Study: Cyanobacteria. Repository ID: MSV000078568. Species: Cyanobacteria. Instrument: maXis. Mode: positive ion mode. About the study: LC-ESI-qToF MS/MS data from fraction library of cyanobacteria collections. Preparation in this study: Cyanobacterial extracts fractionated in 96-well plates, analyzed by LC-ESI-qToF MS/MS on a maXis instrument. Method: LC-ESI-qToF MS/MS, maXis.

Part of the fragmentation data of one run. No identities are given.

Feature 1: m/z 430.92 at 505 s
strong (>30%): 158.96 226.95
medium (5-30%): 105.07 159.96 174.39 227.96 294.94 318.88 331.18 363.19 428.36 429.32
weak (<5%): 320.87

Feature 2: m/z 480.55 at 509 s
strong (>30%): 480.55
weak (<5%): 112.11 216.93 229.28 242.28 243.96 257.30 307.20 415.29 439.13 441.14 441.30 442.30 468.33 475.26 478.42 478.51 478.89

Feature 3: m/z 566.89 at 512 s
strong (>30%): 158.96 226.95 362.93 430.91
medium (5-30%): 67.86 117.96 158.93 227.96 268.30 292.99 294.94 363.93 364.94 498.91 532.87 564.42 564.63 566.58

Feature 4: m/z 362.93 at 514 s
strong (>30%): 158.96 226.95
medium (5-30%): 159.79 159.97 160.96 161.23 161.95 210.23 227.96 263.12 360.33 361.14 361.20 361.23 361.32 363.12 363.19 363.25

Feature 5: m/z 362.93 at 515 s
strong (>30%): 158.96 226.95
medium (5-30%): 58.18 90.98 227.96 250.89 360.33 361.14 361.20 363.25
weak (<5%): 67.23 137.21 177.06 252.89 286.31 305.15 361.35 363.28

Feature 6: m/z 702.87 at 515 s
strong (>30%): 158.96 226.95 430.92
medium (5-30%): 90.98 189.16 213.00 265.97 295.09 306.90 362.93 363.93 498.90 566.89 573.90 589.88 592.36 634.87 703.16

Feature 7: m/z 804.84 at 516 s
strong (>30%): 226.95 430.92
medium (5-30%): 158.96 200.95 216.93 289.14 431.91 447.91 498.90 566.88 634.88 635.86 699.19 702.88 709.40 770.85 783.35 805.07

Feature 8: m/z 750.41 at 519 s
strong (>30%): 709.38 710.38 711.38
medium (5-30%): 226.95 693.35 712.38
weak (<5%): 172.12 387.21 473.11 487.19 687.45 695.35 709.21 710.14 713.38 746.84 750.40 750.50

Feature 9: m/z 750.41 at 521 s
strong (>30%): 709.38 710.39 711.38
medium (5-30%): 226.95 712.38
weak (<5%): 158.96 286.96 294.94 566.88 631.42 653.31 693.35 694.37 695.35 711.17 711.68 713.39 750.41

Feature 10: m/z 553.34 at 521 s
strong (>30%): 497.28 498.28
medium (5-30%): 223.15 352.90 499.29 553.43
weak (<5%): 145.10 283.32 308.12 336.24 338.95 441.21 461.38 465.52 477.31 498.12 550.62 551.63

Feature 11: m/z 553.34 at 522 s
strong (>30%): 497.28 498.28
medium (5-30%): 171.12 189.18 199.03 208.12 216.92 268.97 291.17 394.25 430.93 438.08 499.19 499.29 532.58 550.62 553.34 553.44

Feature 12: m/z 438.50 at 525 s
strong (>30%): 438.50
weak (<5%): 91.47 146.11 158.97 163.03 185.89 214.25 284.29 305.05 307.93 321.86 371.16 374.06 395.19 399.04 410.30 438.28 438.57

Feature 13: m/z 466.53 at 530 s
strong (>30%): 466.53
medium (5-30%): 226.95 362.91 466.32 466.82
weak (<5%): 102.10 149.06 179.14 184.89 195.98 243.25 294.94 403.98 427.15 431.29 443.16 463.49 466.38

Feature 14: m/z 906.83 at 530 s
strong (>30%): 226.95 362.93
medium (5-30%): 54.97 98.75 227.97 294.94 298.97 362.88 430.92 498.90 499.91 566.90 634.88 702.87 770.85 771.36 838.83 906.82

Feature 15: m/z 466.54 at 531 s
strong (>30%): 466.53
medium (5-30%): 158.96 226.95 466.33 466.82
weak (<5%): 198.23 215.25 227.95 242.24 256.26 321.24 329.18 414.37 423.16 425.16 433.56 442.86 466.63

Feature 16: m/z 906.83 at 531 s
strong (>30%): 226.95 702.87
medium (5-30%): 158.96 226.99 292.97 295.96 362.93 429.27 430.91 494.57 494.98 498.90 633.11 634.88 702.97 770.85 771.86 906.81

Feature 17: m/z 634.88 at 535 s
strong (>30%): 158.96 226.95 362.93 430.91 498.90
medium (5-30%): 224.06 227.96 227.98 264.97 294.94 296.33 352.17 363.92 369.88 431.92 442.81 503.49 566.88

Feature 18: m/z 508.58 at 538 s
strong (>30%): 508.58
medium (5-30%): 320.32
weak (<5%): 125.13 174.11 179.79 226.95 230.92 232.90 282.32 303.74 350.24 363.95 371.16 434.89 441.30 443.36 505.50 506.56

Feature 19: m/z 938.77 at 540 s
strong (>30%): 226.95
medium (5-30%): 158.97 294.93 362.92 428.95 430.92 486.89 498.91 503.22 566.88 634.87 635.88 641.17 660.83 702.86 772.84 837.87 838.85

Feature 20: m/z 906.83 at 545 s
strong (>30%): 226.95 770.85
medium (5-30%): 158.96 294.94 362.92 363.93 430.91 494.57 498.90 566.88 634.88 702.85 771.84 825.54 885.56 886.53 903.57 904.56

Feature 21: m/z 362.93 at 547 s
strong (>30%): 158.97 226.95
medium (5-30%): 122.09 153.77 159.97 160.61 184.88 198.43 226.11 227.95 286.30 360.21 361.14 361.19 361.27 362.98 363.19 363.24

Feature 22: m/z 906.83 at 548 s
strong (>30%): 226.95 430.92
medium (5-30%): 227.95 294.94 362.93 566.89 625.56 634.87 635.90 668.36 702.86 703.88 733.82 770.85 771.85 838.85 886.56 904.56

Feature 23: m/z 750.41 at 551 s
strong (>30%): 709.38 710.39 711.38
medium (5-30%): 226.95 430.91 654.34 693.36 712.38 713.39 746.59 746.85 750.42
weak (<5%): 227.95 352.90 412.28 592.82 707.88 729.53

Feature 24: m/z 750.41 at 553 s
strong (>30%): 709.38 710.39 711.38
medium (5-30%): 226.95 653.32 693.35 712.38 713.39 750.50
weak (<5%): 362.92 495.57 637.29 694.35 695.35 711.10 746.39 746.85 747.85

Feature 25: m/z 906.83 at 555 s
strong (>30%): 226.95 362.93 430.91 498.90 566.89 634.88 770.85 903.56 904.56
medium (5-30%): 117.09 158.96 294.94 363.93 461.23 494.57 505.22 702.86 838.83

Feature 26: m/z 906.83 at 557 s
strong (>30%): 226.95 903.57 904.56
medium (5-30%): 158.96 362.93 363.93 430.92 460.23 498.90 519.24 520.24 566.89 606.29 634.88 635.29 702.86 770.85 887.57

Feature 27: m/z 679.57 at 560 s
strong (>30%): 679.56
medium (5-30%): 200.95 203.10 226.95 399.26 471.42 472.42 495.27 551.32 552.48 676.75 677.44
weak (<5%): 257.19 430.90 553.48 628.86 663.45 664.45

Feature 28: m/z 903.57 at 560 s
strong (>30%): 226.95 362.93 498.90 520.25 521.25 770.85 903.56
medium (5-30%): 430.91 492.25 519.24 548.27 566.89 593.27 606.29 607.29 702.86 886.52 886.56

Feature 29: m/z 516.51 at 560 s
strong (>30%): 516.51
medium (5-30%): 158.96 216.93 221.86 226.96 241.90 242.92 243.95 254.99 264.12 381.29 412.28 417.23 441.32 447.90 514.54 514.58 516.41

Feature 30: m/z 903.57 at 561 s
strong (>30%): 226.95 520.24 903.56
medium (5-30%): 158.96 362.93 430.92 460.23 461.23 492.25 505.22 519.24 521.25 548.28 606.28 607.29 634.88 635.28 770.85

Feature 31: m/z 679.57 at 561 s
strong (>30%): 679.56
medium (5-30%): 439.20 440.20 471.42 495.26 551.33 663.46 664.45 677.43
weak (<5%): 203.10 226.95 257.18 317.28 362.93 496.27 553.49 607.40 665.45

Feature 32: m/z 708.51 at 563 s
strong (>30%): 495.27 551.33 663.46 664.46 708.51
medium (5-30%): 226.95 383.15 439.20 440.21 496.27 497.28 552.33 607.39 608.39 665.46
weak (<5%): 158.97 388.87 498.90

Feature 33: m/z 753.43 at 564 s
strong (>30%): 685.44 686.44
medium (5-30%): 226.95 687.45 709.38 710.38 711.38 712.39 753.43
weak (<5%): 378.92 634.88 685.22 688.45 695.34 713.40 750.39 751.70 753.74

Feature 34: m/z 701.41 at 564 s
strong (>30%): 158.96 226.95 362.93 430.92 701.41
medium (5-30%): 110.51 390.84 397.05 420.89 431.90 495.01 498.91 551.32 566.90 685.44 692.86 701.54 701.74

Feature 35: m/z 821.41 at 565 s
strong (>30%): 685.44
medium (5-30%): 156.14 161.11 164.14 226.95 430.92 488.84 655.03 685.66 686.44 687.44 688.45
weak (<5%): 157.09 158.97 162.13 498.91 685.54 702.88

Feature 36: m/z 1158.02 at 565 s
strong (>30%): 494.57 495.57
medium (5-30%): 226.95 362.93 496.57 498.90
weak (<5%): 227.95 294.95 430.91 448.84 482.20 494.27 495.10 496.63 587.49 663.47 685.44 1158.02

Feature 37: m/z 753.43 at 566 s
strong (>30%): 685.44 686.44
medium (5-30%): 226.96 687.44 709.38 710.38 711.38 712.38 753.42
weak (<5%): 424.77 685.31 687.52 688.45 689.44 693.35 703.45 749.51 751.51

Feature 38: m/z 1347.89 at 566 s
strong (>30%): 685.44 686.44
medium (5-30%): 687.44 1347.88
weak (<5%): 226.95 498.91 590.83 664.45 679.55 680.58 681.58 685.55 685.62 686.53 687.74 688.45 689.45 703.45

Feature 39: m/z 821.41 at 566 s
strong (>30%): 685.44 686.44
medium (5-30%): 157.10 161.11 226.95 362.93 456.84 687.43 821.59
weak (<5%): 111.05 146.09 386.17 491.77 548.94 563.40 634.86 760.73 788.16

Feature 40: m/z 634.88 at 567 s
strong (>30%): 158.96 226.95 362.92 430.91 498.90
medium (5-30%): 62.66 94.61 227.95 271.43 354.92 431.92 482.55 499.92 500.90 566.88 567.03 598.40 616.57

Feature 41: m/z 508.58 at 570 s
strong (>30%): 508.58
medium (5-30%): 158.98 184.89 226.95 234.89 238.96 270.28 270.31 271.32 284.82 373.21 440.99 471.11 505.32 506.53 506.58 507.05
weak (<5%): 257.26

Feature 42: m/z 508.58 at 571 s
strong (>30%): 508.58
medium (5-30%): 158.97 172.12 211.82 226.95 235.92 270.31 306.89 469.00 500.64 506.57
weak (<5%): 114.10 132.96 301.16 356.40 407.19 505.40 508.79

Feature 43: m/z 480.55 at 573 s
strong (>30%): 480.55
medium (5-30%): 174.94 210.22 226.95 242.28 256.97 284.29 289.54 346.17 347.02 424.74 428.45 436.32 439.13 440.15 477.78 480.40 480.66

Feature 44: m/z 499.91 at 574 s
strong (>30%): 226.95
medium (5-30%): 90.98 158.96 184.89 227.96 252.88 294.95 362.93 496.57 497.57
weak (<5%): 54.39 227.02 229.96 283.33 291.73 332.97 388.84 495.56

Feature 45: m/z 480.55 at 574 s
strong (>30%): 480.55
medium (5-30%): 135.05 158.96 172.12 226.95 238.25 242.94 254.29 256.27 256.30 257.30 340.36 344.86 438.57 465.22 477.18 478.48 478.55

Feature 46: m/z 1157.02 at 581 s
strong (>30%): 494.56 495.57
medium (5-30%): 226.96 496.58 1157.02
weak (<5%): 370.08 379.28 430.92 488.76 490.87 494.78 498.89 614.05 702.89 1001.75 1018.80 1043.32 1074.74

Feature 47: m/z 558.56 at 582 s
strong (>30%): 158.96 226.95 362.92 555.34 558.56
medium (5-30%): 133.98 352.89 356.82 409.27 420.91 480.55 502.65 516.50 554.89 555.84 558.27 558.44 558.65

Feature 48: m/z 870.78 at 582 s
strong (>30%): 226.95 430.91 593.27 616.39
medium (5-30%): 104.77 158.96 362.93 489.29 494.57 498.90 533.24 566.89 592.27 594.28 617.40 634.88 703.88 838.81

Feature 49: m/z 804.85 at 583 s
strong (>30%): 146.12 226.95
medium (5-30%): 158.96 227.95 228.95 244.95 256.91 362.93 363.94 430.91 431.91 473.26 496.57 498.90 501.46 634.87 703.88 770.86

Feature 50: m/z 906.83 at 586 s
strong (>30%): 226.95 362.93 430.91 702.87 770.85 903.56 904.57 906.82
medium (5-30%): 227.95 294.94 498.90 566.89 607.28 634.88 635.86 771.86 838.84 887.58

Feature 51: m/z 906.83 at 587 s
strong (>30%): 226.95 430.91 634.87
medium (5-30%): 158.96 362.92 494.57 498.90 519.24 520.25 539.25 566.89 702.86 770.85 771.86 838.85 903.57 904.57 906.82

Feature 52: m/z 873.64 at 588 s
strong (>30%): 226.95 430.92 616.40 617.40
medium (5-30%): 260.27 262.14 362.19 489.29 498.89 499.90 516.51 533.25 566.89 593.28 618.40 702.87 871.56 873.63

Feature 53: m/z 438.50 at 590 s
strong (>30%): 438.50
medium (5-30%): 81.10 172.12 184.88 185.88 199.12 269.01 321.87 371.16 372.16 373.15 433.21 438.27

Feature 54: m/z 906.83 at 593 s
strong (>30%): 226.95 903.57 904.57
medium (5-30%): 158.96 362.93 460.23 492.25 520.25 521.24 539.24 540.24 566.89 575.27 634.88 661.30 662.31 702.86 770.85

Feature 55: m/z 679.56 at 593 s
strong (>30%): 679.56
medium (5-30%): 109.10 148.12 158.97 162.13 204.11 226.95 320.87 362.92 379.91 384.29 471.42 495.26 566.92 663.46 664.45 676.78 677.47

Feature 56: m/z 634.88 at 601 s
strong (>30%): 158.97 226.95 362.93 430.92
medium (5-30%): 157.99 159.12 188.08 294.94 353.10 363.93 432.93 446.28 498.90 566.88 598.40 631.56 632.58 634.67

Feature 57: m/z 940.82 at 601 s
strong (>30%): 226.95
medium (5-30%): 158.96 197.97 277.18 362.93 430.91 437.18 437.89 451.51 463.90 472.99 498.90 566.89 634.87 738.79 770.85 771.86 838.84

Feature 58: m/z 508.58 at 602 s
strong (>30%): 508.58
medium (5-30%): 254.28 256.30 471.11 506.56 508.45 508.71
weak (<5%): 226.26 226.95 239.03 242.29 267.21 327.23 366.91 371.16 372.17 492.55 505.52

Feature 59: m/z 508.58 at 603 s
strong (>30%): 508.58
medium (5-30%): 506.57
weak (<5%): 225.24 235.16 256.30 259.40 266.33 310.91 371.16 381.54 445.28 464.52 471.11 474.34 503.51 505.51 505.55 506.50

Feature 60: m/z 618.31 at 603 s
strong (>30%): 315.06 333.07 521.22 522.23 523.22 577.29 578.29 579.29
medium (5-30%): 226.95 316.06 317.05 334.07 335.07 336.07 523.58 551.79 562.25 580.30

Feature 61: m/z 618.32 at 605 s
strong (>30%): 315.06 317.05 333.07 335.07 521.22 577.29 578.29 579.29
medium (5-30%): 226.95 316.06 318.06 334.07 336.06 522.23 523.22 524.23 562.25 580.29

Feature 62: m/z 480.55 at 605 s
strong (>30%): 480.55
medium (5-30%): 162.93 172.12 226.96 242.28 255.29 256.27 276.95 282.31 345.13 370.34 439.13 440.14 441.13 478.51

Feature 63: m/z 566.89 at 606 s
strong (>30%): 158.96 226.95 294.94 362.93 430.91
medium (5-30%): 160.96 227.96 228.95 256.26 363.94 430.04 431.91 432.93 498.90 522.56 537.55 564.61 566.62

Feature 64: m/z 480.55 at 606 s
strong (>30%): 480.55
medium (5-30%): 146.08 185.99 208.96 228.24 242.30 281.06 284.30 343.01 345.23 370.33 439.13 441.29 442.12 462.42 477.50 478.51 480.67

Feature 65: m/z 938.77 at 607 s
strong (>30%): 226.95
medium (5-30%): 68.88 158.96 294.94 301.07 362.93 388.87 430.91 495.30 634.87 636.90 700.23 702.86 714.73 736.87 770.84 771.86 876.83

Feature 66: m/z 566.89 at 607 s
strong (>30%): 226.95 362.93 430.92
medium (5-30%): 158.96 246.72 282.32 292.96 294.94 296.94 363.93 431.91 498.90 533.35 548.59 564.62 566.58 566.62 566.88

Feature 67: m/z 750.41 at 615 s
strong (>30%): 226.95 709.38 710.38 711.38
medium (5-30%): 268.97 305.55 362.93 447.91 494.56 551.52 693.36 694.35 695.34 712.38 713.38 746.84 750.40 750.58

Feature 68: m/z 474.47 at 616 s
strong (>30%): 474.46
medium (5-30%): 66.46 116.05 172.12 174.11 211.91 270.02 287.05 335.09 386.46 423.26 460.57 471.32 472.10 472.33 472.48 474.11 474.82

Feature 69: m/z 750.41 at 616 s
strong (>30%): 709.38 710.38 711.38
medium (5-30%): 430.91 494.57 712.38
weak (<5%): 106.95 162.06 226.95 243.94 549.12 634.89 653.32 695.34 713.38 746.86 747.86 750.41

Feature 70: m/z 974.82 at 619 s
strong (>30%): 226.95 430.91 522.60 523.60 702.87 838.83
medium (5-30%): 158.96 200.96 362.93 498.90 566.89 569.38 583.88 634.88 770.85 852.31 906.82 974.81

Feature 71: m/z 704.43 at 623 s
strong (>30%): 226.95 345.16 430.91 704.42
medium (5-30%): 147.12 158.96 189.16 289.10 305.08 361.14 362.93 401.22 402.23 417.20 431.91 498.90 566.89 704.82

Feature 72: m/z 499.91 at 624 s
strong (>30%): 226.95 496.57
medium (5-30%): 63.73 158.96 227.95 228.95 294.94 362.93 430.91 495.57 497.57
weak (<5%): 158.98 185.88 227.02 243.94 320.27 452.48 497.31

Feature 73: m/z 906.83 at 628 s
strong (>30%): 226.95 519.25 520.25 606.29 903.56 904.57
medium (5-30%): 158.96 362.93 362.96 430.91 460.21 548.28 566.90 594.30 634.87 661.30 702.87 770.85

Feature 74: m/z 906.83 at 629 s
strong (>30%): 226.95 362.93 903.56
medium (5-30%): 158.96 430.91 459.22 498.90 515.24 519.24 520.25 566.88 575.26 576.27 606.29 634.87 770.85 904.57 906.57
